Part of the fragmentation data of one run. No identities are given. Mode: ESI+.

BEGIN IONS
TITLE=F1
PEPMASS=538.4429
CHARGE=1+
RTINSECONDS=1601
281.3143 2
282.3211 3
283.2444 7
314.3582 6
408.4838 4
417.4885 10
426.5113 100
427.3085 5
475.6544 2
478.7190 2
491.6702 62
492.7236 2
493.6023 4
505.2611 16
519.7133 4
520.7634 37
521.4607 50
522.3270 2
END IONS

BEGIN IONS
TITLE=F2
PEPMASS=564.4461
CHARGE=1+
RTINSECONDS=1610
547.6386 32
548.6281 100
549.5230 2
END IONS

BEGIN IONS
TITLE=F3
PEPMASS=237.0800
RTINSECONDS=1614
116.9680 53
134.9785 8
152.9891 2
195.0360 100
237.0831 13
END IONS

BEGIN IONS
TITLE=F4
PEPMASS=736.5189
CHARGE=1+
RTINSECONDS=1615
171.1857 40
227.2820 100
309.3435 1
431.4294 3
443.4825 1
487.4523 3
717.9857 3
719.5792 70
720.3755 2
END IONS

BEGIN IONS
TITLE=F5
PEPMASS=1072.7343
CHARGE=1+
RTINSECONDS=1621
271.2759 13
331.3423 13
375.3927 6
437.4338 5
487.5565 8
503.6699 4
531.6245 6
547.5985 4
573.5308 6
619.6073 5
661.4777 4
829.7856 10
857.8624 6
873.7935 3
1013.5928 4
1023.9857 3
1054.9753 32
1055.9968 100
END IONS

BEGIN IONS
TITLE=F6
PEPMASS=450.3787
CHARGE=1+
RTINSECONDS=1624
123.1528 1
310.2852 1
336.3770 1
365.3096 2
391.3276 2
392.4051 2
394.3063 4
404.4130 1
405.4777 4
433.5052 100
434.3033 2
435.3451 2
END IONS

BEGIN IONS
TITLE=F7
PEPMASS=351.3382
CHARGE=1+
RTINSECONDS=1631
99.1272 7
109.1307 31
111.1515 8
123.1131 22
125.1302 16
137.1745 10
141.0991 7
151.1402 18
163.1588 7
165.2165 17
189.2360 6
227.2218 6
239.3009 7
259.3277 6
267.3201 14
277.3476 15
320.0655 100
334.3417 18
END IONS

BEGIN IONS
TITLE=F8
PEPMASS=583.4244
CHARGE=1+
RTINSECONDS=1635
215.1314 11
311.3764 73
312.3842 12
341.3875 10
465.5134 10
511.8159 9
519.4702 32
520.6887 15
522.5920 11
523.5715 20
525.6243 23
526.6422 13
527.5067 19
537.6581 29
547.6569 12
564.6613 40
565.5822 100
566.6137 45
END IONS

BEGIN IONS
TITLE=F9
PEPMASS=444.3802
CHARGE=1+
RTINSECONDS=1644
311.3654 100
312.0601 8
318.3316 4
339.3625 4
355.2954 3
359.0274 3
360.3792 3
363.4164 3
370.4398 3
372.3875 5
381.4542 15
386.4485 6
388.4109 4
399.4413 19
409.3203 5
412.3768 3
426.4340 42
427.3812 31
END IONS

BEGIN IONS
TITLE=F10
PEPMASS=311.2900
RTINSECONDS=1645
165.2159 82
169.1378 39
197.2546 39
198.2480 83
213.2716 93
240.2850 75
265.2917 72
268.2746 36
294.3049 100
END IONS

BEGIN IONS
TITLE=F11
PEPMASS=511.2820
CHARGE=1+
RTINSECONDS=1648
104.1071 30
105.1103 4
142.9385 100
167.9796 5
184.0732 6
END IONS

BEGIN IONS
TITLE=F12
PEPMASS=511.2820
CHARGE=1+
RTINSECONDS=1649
104.1148 2
142.9935 100
168.0605 1
228.2041 2
385.4052 1
423.5172 1
437.4211 2
448.4429 1
452.4702 1
453.5097 3
455.5063 2
475.3605 1
479.5365 2
493.5338 17
502.8796 3
END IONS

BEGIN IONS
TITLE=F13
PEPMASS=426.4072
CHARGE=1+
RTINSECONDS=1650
99.1387 15
140.1536 3
163.1902 3
185.2160 2
197.1484 3
212.2715 2
239.1953 6
309.3243 2
337.3775 2
342.4160 3
345.4164 2
369.3823 3
381.4290 25
384.4702 3
396.6501 3
408.4559 100
409.4973 69
411.4945 2
END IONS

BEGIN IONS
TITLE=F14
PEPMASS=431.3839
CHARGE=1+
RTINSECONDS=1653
95.1120 4
131.1258 4
147.1487 3
149.1977 5
173.1731 24
173.8936 3
191.2188 8
198.2156 4
209.2540 14
226.2422 9
227.2834 5
228.2855 22
244.2772 100
312.3834 7
321.0899 3
343.1353 3
385.6528 3
413.4497 12
END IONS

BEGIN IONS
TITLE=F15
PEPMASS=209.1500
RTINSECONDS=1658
99.0879 2
107.0713 3
127.0799 3
131.1306 3
133.1103 3
135.0841 2
139.1231 2
149.1394 17
153.1413 5
163.1954 15
164.0345 1
165.1501 2
167.1316 6
173.1982 57
174.1114 3
191.2107 100
192.2328 9
END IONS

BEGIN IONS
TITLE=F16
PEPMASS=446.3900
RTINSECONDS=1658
165.1696 4
258.2440 4
341.3405 6
342.2926 4
345.3784 7
362.4030 5
373.4185 8
383.4550 9
385.9621 4
386.6552 9
388.6563 7
390.3864 15
401.3713 11
402.4962 3
409.4443 4
428.4721 100
429.4526 65
430.2614 67
END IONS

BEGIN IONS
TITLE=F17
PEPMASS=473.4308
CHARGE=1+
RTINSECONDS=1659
165.2160 6
191.2143 8
207.2587 7
244.1483 46
244.9203 7
347.2858 9
360.4403 5
361.3560 13
375.2968 5
399.4287 12
411.4655 7
414.4904 7
417.3946 79
418.3943 10
428.4194 13
454.7968 13
455.5139 100
456.4756 46
END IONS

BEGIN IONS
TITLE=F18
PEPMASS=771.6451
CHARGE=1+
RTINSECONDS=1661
431.4539 15
489.5197 45
586.7244 14
630.8826 18
674.6353 17
686.7371 32
711.6498 27
712.7155 46
713.7236 32
714.9330 13
725.8621 13
727.7832 15
728.6699 33
733.8602 22
736.0553 13
739.8822 14
753.6952 100
754.9531 38
END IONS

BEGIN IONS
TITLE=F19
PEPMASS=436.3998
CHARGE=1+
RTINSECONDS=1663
95.0851 35
109.1009 100
116.9921 97
123.1169 79
124.9994 58
131.0701 71
137.0184 58
138.1329 36
149.0824 33
167.0610 34
184.0729 40
185.8453 32
190.0902 28
313.8777 31
361.2702 71
385.8805 33
418.3611 37
429.2726 30
END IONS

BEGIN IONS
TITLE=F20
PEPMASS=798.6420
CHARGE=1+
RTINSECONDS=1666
184.1547 10
311.3711 8
465.3900 8
490.0890 13
626.6469 9
657.8401 32
658.7561 9
682.9384 10
685.7908 9
735.4908 22
736.4066 10
737.5238 11
739.7222 44
740.7776 15
755.7087 8
762.6589 18
780.7245 100
781.8381 63
END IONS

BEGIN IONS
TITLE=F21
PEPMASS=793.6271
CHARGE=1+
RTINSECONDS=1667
511.4357 12
580.6161 10
581.5441 16
606.9501 12
608.7063 36
663.6250 10
707.5486 11
708.5756 9
714.5408 11
719.8999 10
732.6379 9
733.5328 17
734.9700 10
750.9852 20
757.8505 10
761.7380 12
775.8540 100
776.9336 11
END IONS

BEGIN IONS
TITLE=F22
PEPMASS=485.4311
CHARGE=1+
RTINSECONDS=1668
173.1627 31
191.2004 16
198.2332 11
226.2551 20
228.2889 29
244.2576 96
276.3294 13
298.3372 38
326.3602 16
385.7184 10
422.5137 19
425.4540 13
426.4933 14
427.4547 26
440.5161 19
447.4267 15
449.5368 39
467.5267 100
END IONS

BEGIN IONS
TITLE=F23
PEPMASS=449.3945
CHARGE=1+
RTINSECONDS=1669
95.0858 2
97.1013 1
109.1009 4
111.1167 1
123.0804 1
123.1165 3
135.0806 1
149.0605 1
225.1454 2
239.1986 3
294.3151 46
295.3187 100
337.2703 10
351.3223 6
391.3523 2
413.3128 1
431.3908 2
449.3965 51
END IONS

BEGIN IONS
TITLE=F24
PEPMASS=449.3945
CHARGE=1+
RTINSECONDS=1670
149.1616 4
151.1754 4
225.2773 12
279.3211 4
321.3841 4
327.3235 6
337.3743 72
351.4281 18
391.4481 17
393.4282 12
403.4493 4
407.4110 4
413.4164 12
417.4756 29
421.4672 4
431.5087 100
432.4860 13
433.2690 5
END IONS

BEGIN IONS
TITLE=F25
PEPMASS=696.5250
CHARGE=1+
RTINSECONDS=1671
171.1373 44
171.7898 5
215.1989 2
227.2450 100
227.8500 10
271.2478 3
303.2609 2
359.3585 3
413.4239 9
497.5957 1
581.6160 2
595.7078 1
598.7271 1
633.5004 2
661.6779 1
678.0973 1
678.8920 5
679.6781 10
END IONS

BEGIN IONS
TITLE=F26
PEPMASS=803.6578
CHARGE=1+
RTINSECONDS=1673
413.4318 52
463.3724 15
521.3829 25
548.0591 16
618.0344 23
618.9093 26
691.7960 15
705.8534 18
743.7434 38
745.6260 31
760.6085 20
765.0939 17
767.7710 16
769.9014 17
771.7004 18
785.7518 100
786.8654 31
794.9042 15
END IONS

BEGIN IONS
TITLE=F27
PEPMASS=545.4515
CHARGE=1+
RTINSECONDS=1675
160.1161 9
255.3067 18
391.2780 9
424.4601 9
447.5252 25
454.4923 17
469.4781 9
471.5194 10
485.4231 9
487.5032 35
489.5225 11
500.5757 19
501.5464 10
510.5383 12
513.6061 9
526.7469 11
527.5929 94
528.5378 100
END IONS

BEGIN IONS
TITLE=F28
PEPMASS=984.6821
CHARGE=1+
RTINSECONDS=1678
199.2092 53
255.3199 9
271.3186 9
287.2311 8
331.3945 15
359.3653 9
459.4595 9
487.5186 11
531.5803 12
575.6005 9
741.7045 9
769.7811 6
813.7329 6
899.6145 6
949.9304 9
966.3469 6
967.2422 15
967.9462 100
END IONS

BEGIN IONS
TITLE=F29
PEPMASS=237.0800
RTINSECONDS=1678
98.0965 1
116.9680 91
134.9785 11
152.9891 3
195.0360 100
237.0835 5
END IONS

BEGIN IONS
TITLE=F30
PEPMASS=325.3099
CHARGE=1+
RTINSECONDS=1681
95.0856 54
97.1012 34
99.0806 13
107.0856 14
109.1012 58
111.0805 20
111.1169 22
121.1011 25
123.1169 58
129.0910 26
135.1167 22
137.1324 26
149.1325 19
151.1480 12
157.1223 12
163.1482 15
289.2888 13
325.3074 100
END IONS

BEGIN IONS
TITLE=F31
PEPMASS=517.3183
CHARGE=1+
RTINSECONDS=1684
251.1271 12
311.3872 35
355.3463 7
377.2843 33
391.2851 23
405.4500 11
417.4567 7
457.4790 13
458.3816 7
459.4313 14
461.5313 21
473.5423 9
476.4411 8
481.5847 19
485.4686 13
498.6003 17
499.5411 100
500.4570 14
END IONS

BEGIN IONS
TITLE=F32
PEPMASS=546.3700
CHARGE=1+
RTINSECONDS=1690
403.3485 5
435.4873 5
443.6707 4
460.4800 16
484.5379 9
485.6511 7
486.8948 15
488.4957 13
501.6914 6
502.7001 14
511.5028 9
512.5883 6
515.7299 5
528.8045 17
529.6375 100
530.5939 58
538.5358 6
539.1688 8
END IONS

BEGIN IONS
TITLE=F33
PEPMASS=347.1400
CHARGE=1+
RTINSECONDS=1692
197.0360 2
206.1541 2
263.0468 3
291.0779 100
347.1405 27
END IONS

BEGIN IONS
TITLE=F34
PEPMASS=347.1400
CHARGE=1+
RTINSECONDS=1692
123.1312 2
143.1594 1
151.1870 3
165.2121 3
179.1260 2
189.2026 2
190.1018 2
197.2517 2
205.2502 2
206.2126 9
207.2200 4
253.3014 2
261.3132 2
273.3123 3
291.1903 100
311.3795 2
329.3726 22
330.1730 2
END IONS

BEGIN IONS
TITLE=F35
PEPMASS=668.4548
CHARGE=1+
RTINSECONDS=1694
138.1387 13
153.1704 3
210.2368 100
210.9936 5
375.9348 2
517.8651 1
526.7251 2
534.3682 2
567.7339 2
583.4538 2
594.6222 11
595.6714 9
601.3961 3
605.5237 1
608.6545 2
633.6483 2
650.6406 6
651.6232 4
END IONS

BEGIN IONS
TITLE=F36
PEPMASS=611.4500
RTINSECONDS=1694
149.0447 10
199.1326 20
213.1484 17
221.0840 18
222.0845 10
239.0947 14
240.0949 7
281.0511 6
282.0523 7
285.0094 11
286.0117 7
299.0614 12
300.0626 12
309.2786 36
355.0698 71
356.0699 100
416.0370 12
419.9948 5
END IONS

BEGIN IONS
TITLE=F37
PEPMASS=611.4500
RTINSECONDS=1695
213.2061 2
221.2116 2
281.1356 2
282.2742 2
355.2071 26
356.2318 37
357.1525 3
372.2711 2
526.5044 2
553.7596 3
571.1205 4
578.3229 3
579.5258 4
587.0674 7
587.7286 2
593.8183 10
594.6332 100
595.6716 9
END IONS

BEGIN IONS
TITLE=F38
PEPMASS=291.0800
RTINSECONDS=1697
111.1372 4
123.1660 16
137.1323 12
164.2032 3
165.1792 10
175.1309 9
179.1460 12
191.1940 5
192.2468 4
195.2401 7
197.1379 5
203.1951 4
207.2007 14
221.2565 9
255.3129 5
263.2967 20
273.3081 100
274.2970 11
END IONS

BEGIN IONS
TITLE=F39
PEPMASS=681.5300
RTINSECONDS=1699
97.1014 3
102.0672 3
111.1183 3
117.0907 5
131.0701 3
133.0857 44
175.0980 2
177.1118 16
184.0728 9
221.1373 3
227.1987 2
376.2584 3
418.4289 2
455.7817 2
482.9284 2
510.3689 24
594.4255 100
681.5355 11
END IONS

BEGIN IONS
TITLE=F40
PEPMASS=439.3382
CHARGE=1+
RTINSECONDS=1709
181.1845 17
239.1954 16
383.4070 100
394.8176 15
397.4710 19
END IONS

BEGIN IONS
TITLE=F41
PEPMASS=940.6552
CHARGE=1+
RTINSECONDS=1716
199.1890 44
227.2410 100
243.2278 2
271.3204 2
331.2923 4
340.0325 3
359.3268 2
459.4092 3
487.4279 4
503.4469 3
531.5420 2
566.2833 29
567.2993 2
584.2462 3
725.5095 1
855.7997 1
922.1456 1
923.7698 30
END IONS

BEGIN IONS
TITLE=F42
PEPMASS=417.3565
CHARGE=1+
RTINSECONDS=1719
101.0579 1
109.1066 4
119.1030 6
129.0871 6
131.1023 15
133.1444 2
135.1684 1
149.1384 24
151.1468 3
153.1945 1
167.1763 100
233.2200 3
247.3082 1
343.3892 2
361.3706 13
369.4392 2
400.4734 3
END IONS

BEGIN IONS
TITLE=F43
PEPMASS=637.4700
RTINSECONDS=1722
251.7701 3
273.9009 2
333.9284 2
337.1801 3
356.0108 5
377.9029 3
393.2559 9
413.3439 2
449.5467 2
469.2848 2
496.6678 3
502.9663 13
503.5897 2
525.4263 4
581.4565 14
619.6705 10
620.6750 4
629.2281 100
END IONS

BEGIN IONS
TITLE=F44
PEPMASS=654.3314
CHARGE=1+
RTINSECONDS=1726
103.0389 2
133.0855 4
171.1378 79
172.1410 41
173.1434 6
210.0926 2
227.2003 69
228.2036 50
229.2068 12
297.2764 4
311.2948 2
519.0322 2
557.4832 2
597.2708 5
598.2715 8
637.3030 7
643.3354 3
654.3389 100
END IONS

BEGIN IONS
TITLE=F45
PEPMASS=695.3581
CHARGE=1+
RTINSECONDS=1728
537.5295 24
571.6982 7
575.7117 7
593.5615 100
594.7252 51
595.6528 42
596.6987 12
597.6792 39
611.6084 10
620.7759 6
621.6805 8
635.8840 10
637.4188 13
639.6635 91
651.5953 6
659.8702 7
677.5284 85
678.5770 11
END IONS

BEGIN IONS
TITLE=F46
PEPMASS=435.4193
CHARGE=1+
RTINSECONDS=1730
109.1083 58
123.1657 46
127.1666 7
137.1662 24
151.2002 100
179.2071 10
207.2041 10
211.2378 6
219.2694 7
235.2976 10
305.3663 6
313.3839 6
321.3573 15
323.2531 16
325.0779 6
361.4415 11
375.4482 15
403.4662 9
END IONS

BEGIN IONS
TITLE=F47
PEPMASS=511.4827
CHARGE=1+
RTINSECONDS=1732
255.3183 14
311.3060 7
384.4624 8
385.3958 16
426.4553 8
427.4255 45
438.7192 11
450.6677 9
451.5170 23
453.5374 17
455.5031 11
475.5549 9
476.7310 6
479.5186 10
483.0430 7
493.5054 100
494.5945 26
503.2352 13
END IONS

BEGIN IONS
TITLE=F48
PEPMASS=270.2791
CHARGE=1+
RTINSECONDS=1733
126.1293 11
130.1460 14
131.9324 7
136.9219 20
140.9804 32
144.1676 26
167.9831 22
181.2256 11
191.1099 7
193.2274 7
207.1033 44
234.2935 100
END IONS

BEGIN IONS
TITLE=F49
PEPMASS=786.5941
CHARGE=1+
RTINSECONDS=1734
133.0858 10
177.1120 2
184.0732 46
311.2942 100
END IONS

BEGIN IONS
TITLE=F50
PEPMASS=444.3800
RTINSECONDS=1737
109.1010 29
123.1151 14
167.0687 14
188.1280 97
212.2387 16
224.1417 15
296.3275 17
300.3263 67
307.2637 17
311.2948 95
318.2044 44
325.3056 29
386.3661 22
387.2051 19
388.2112 100
426.3368 16
426.4280 47
END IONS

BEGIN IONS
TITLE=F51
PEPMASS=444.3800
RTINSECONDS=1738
224.1837 8
311.3650 24
318.2361 25
342.4135 3
354.4163 12
356.4405 4
359.2009 6
363.4018 3
381.2083 12
384.4331 13
385.4719 5
387.3932 11
388.3445 42
398.4242 6
399.4467 12
409.4119 7
426.4980 100
427.4342 37
END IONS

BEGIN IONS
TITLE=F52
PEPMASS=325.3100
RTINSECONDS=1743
95.0854 44
97.1011 35
99.0803 12
109.1011 58
111.1167 29
121.1010 22
123.1166 45
129.0906 11
135.1169 13
137.1324 21
139.1114 10
149.1322 20
151.1481 17
163.1479 13
269.1508 13
289.2878 15
307.2981 14
325.3067 100
END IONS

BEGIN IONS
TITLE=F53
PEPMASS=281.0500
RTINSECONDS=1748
85.0862 23
99.0488 20
123.1669 52
125.1326 23
150.1989 13
155.0359 22
183.1870 28
207.2169 100
208.2303 17
217.8736 9
222.2124 29
225.2618 25
END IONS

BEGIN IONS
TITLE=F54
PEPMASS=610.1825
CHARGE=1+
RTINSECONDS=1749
133.0856 1
149.0446 16
167.0552 6
221.0840 25
225.0428 3
239.0945 16
281.0507 11
285.0093 30
297.2784 5
299.0613 23
344.9756 5
355.0694 100
359.0280 1
373.0793 2
400.9842 9
415.0355 10
418.9948 8
489.0558 2
END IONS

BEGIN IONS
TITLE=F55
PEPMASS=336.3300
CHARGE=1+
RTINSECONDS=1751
97.1176 31
123.0572 5
147.1155 4
166.1845 18
178.1923 10
180.2057 19
191.2185 4
192.2115 16
194.2035 14
222.2830 16
262.3238 3
294.3058 5
300.3543 4
318.3742 82
319.3921 100
END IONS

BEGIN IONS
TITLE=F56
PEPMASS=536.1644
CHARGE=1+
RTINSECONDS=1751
149.0447 47
167.0553 18
221.0840 11
223.0633 10
225.0426 3
239.0944 6
281.0508 50
283.0281 1
297.0827 2
297.2785 2
299.0614 100
326.9642 3
341.0173 7
344.9759 20
355.0684 2
359.0282 16
415.0360 43
503.1056 3
END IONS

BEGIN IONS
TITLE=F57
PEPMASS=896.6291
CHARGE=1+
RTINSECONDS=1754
199.2490 100
287.3409 2
331.3302 5
359.4392 3
459.4512 8
487.5761 7
503.5321 4
531.4984 4
547.4634 2
653.6108 2
681.6516 1
689.9615 2
711.9087 3
810.0046 3
811.7402 2
837.8597 2
878.6796 6
879.8102 50
END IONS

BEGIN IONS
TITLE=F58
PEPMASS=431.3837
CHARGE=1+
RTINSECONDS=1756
95.1298 3
131.1414 2
163.1634 10
163.8007 3
173.2064 18
191.2065 5
211.2674 5
226.2350 7
244.2556 100
272.2328 5
319.0058 3
321.0770 5
343.1948 5
371.3675 3
375.4490 2
385.6613 3
403.4886 8
413.4155 17
END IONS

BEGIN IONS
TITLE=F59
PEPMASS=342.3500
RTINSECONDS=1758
135.1090 7
138.0664 10
203.0199 7
223.2541 5
225.1446 6
230.0817 15
286.1926 32
299.3669 47
301.2863 15
311.3570 8
325.3542 100
END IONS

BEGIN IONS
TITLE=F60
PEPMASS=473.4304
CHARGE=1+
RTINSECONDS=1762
209.1962 18
237.2225 27
244.3058 15
286.2794 26
314.2705 18
315.3644 11
347.3244 18
357.3472 14
387.3708 11
388.3920 19
389.3636 11
410.4960 20
413.2657 29
417.3826 97
438.6876 22
441.4704 14
454.9119 44
456.4438 100
END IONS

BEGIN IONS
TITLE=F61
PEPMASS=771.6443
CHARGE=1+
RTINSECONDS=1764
312.3694 28
501.3631 18
630.8015 58
673.7802 24
686.5300 23
692.9088 19
708.3983 20
711.5736 25
712.7568 35
713.7748 50
735.1660 23
736.7075 22
739.7281 26
742.1029 19
753.7651 100
754.7421 40
762.8041 25
763.7412 24
END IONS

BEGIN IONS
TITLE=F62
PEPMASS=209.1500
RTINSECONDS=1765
107.1264 4
109.1192 3
111.1485 5
121.1609 3
127.1153 3
131.1242 3
147.1410 5
149.1185 19
151.1319 3
152.1994 4
153.1621 5
163.1998 16
166.1454 5
167.1206 7
173.1816 66
174.0521 4
191.2097 100
192.2130 8
END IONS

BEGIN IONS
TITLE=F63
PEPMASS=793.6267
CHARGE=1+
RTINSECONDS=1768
466.8283 13
511.5302 13
606.6959 39
607.7897 16
608.8089 26
651.7041 13
673.8767 15
695.8190 18
705.7065 13
708.4692 41
733.6704 32
748.9236 13
750.7922 21
752.6287 13
757.6942 19
761.7576 16
775.6821 100
776.6321 30
END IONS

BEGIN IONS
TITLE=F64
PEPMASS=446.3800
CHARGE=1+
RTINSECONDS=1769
226.2692 22
245.2801 9
319.3831 6
320.3660 11
332.3779 6
343.3902 6
360.7133 6
373.3463 20
383.3672 21
385.8915 5
387.4749 8
390.4022 7
400.4695 7
401.4011 6
411.4902 12
427.6568 19
429.3741 46
430.2570 100
END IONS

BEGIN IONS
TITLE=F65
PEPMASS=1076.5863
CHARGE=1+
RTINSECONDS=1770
285.2524 5
325.2669 6
341.3137 8
475.3157 3
569.5228 5
609.5437 6
625.6207 11
741.7064 8
755.6689 8
759.5936 19
775.6636 7
815.6669 5
909.7549 25
947.7538 8
1003.7645 12
1041.7968 26
1059.0338 8
1059.8356 100
END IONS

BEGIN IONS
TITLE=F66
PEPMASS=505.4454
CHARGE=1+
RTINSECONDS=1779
108.0443 1
127.0724 3
138.1275 2
140.1068 8
209.1506 1
239.1976 8
266.1723 2
281.1954 57
321.2755 2
351.3226 23
377.3385 1
393.3205 61
433.4002 4
434.3604 2
490.4217 2
505.4456 100
END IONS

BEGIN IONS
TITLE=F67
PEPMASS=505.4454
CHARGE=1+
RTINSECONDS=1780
281.2734 27
351.4332 5
393.4310 100
394.2944 3
487.5127 4
488.5659 3
490.5855 2
END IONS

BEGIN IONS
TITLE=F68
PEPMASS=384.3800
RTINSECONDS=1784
103.1203 27
175.1737 17
254.3044 3
258.3194 3
272.3058 3
294.7895 2
298.6894 6
325.3657 3
327.3957 5
349.7124 5
357.3486 3
367.3803 100
368.1973 8
END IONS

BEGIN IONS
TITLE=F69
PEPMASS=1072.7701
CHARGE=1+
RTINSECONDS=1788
95.0856 2
99.0440 3
103.0388 2
109.1011 2
119.0854 2
121.1010 2
133.0856 2
135.1167 3
137.0961 1
163.1111 1
181.1220 2
199.1326 14
213.1482 48
215.1638 2
225.1481 14
309.2785 100
335.2939 1
353.3039 2
END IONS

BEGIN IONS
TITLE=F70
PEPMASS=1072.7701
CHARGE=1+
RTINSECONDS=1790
225.2422 3
243.2984 1
269.2872 3
291.3105 2
309.3521 100
310.1511 5
311.0717 2
331.3079 1
335.3443 5
351.3718 2
441.5267 7
485.4798 3
987.6923 3
1008.9655 8
1014.6093 2
1023.2756 5
1023.9769 29
1041.0940 3
END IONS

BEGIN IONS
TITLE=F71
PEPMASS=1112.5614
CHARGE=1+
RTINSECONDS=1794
309.3327 100
441.4320 14
516.3848 13
606.5217 10
661.7366 11
921.7189 11
970.0009 15
987.6165 14
1027.5723 34
1031.9722 20
1041.0756 11
1048.9717 11
1063.8219 20
1068.3673 15
1069.1794 16
1094.2499 11
1095.0394 41
1096.0547 33
END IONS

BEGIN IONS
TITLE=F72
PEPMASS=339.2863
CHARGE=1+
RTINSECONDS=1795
95.1061 13
109.1421 8
123.1385 10
139.0947 3
177.9189 5
179.2007 3
225.9341 3
235.1805 4
241.2035 14
243.2878 3
247.2544 6
257.2758 4
269.7380 5
271.1507 3
283.3230 12
293.3574 2
296.3715 6
321.3869 100
END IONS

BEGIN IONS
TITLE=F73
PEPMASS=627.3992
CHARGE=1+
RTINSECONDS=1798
430.0531 17
514.2458 17
527.2518 18
529.5811 19
542.5825 54
545.6808 23
546.5422 17
551.2859 22
564.6546 17
567.6308 32
569.6011 45
570.6224 23
591.6902 22
596.6038 15
608.8786 33
609.6738 100
610.6186 88
618.4908 22
END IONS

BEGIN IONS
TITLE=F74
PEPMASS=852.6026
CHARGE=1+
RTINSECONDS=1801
199.1799 61
199.9540 2
227.2243 100
227.9005 5
243.2081 1
331.3823 2
359.3661 2
459.3925 4
487.4293 4
503.4987 1
531.4718 3
547.6697 1
767.5116 1
834.8660 5
835.8068 34
END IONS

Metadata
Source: Homo sapiens
MS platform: LTQ Orbitrap Velos
Material: primary human airway epithelial cells
Time: 0 h
Method: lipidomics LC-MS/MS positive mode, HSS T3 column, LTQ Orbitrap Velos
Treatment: icMERS-CoV infection
Data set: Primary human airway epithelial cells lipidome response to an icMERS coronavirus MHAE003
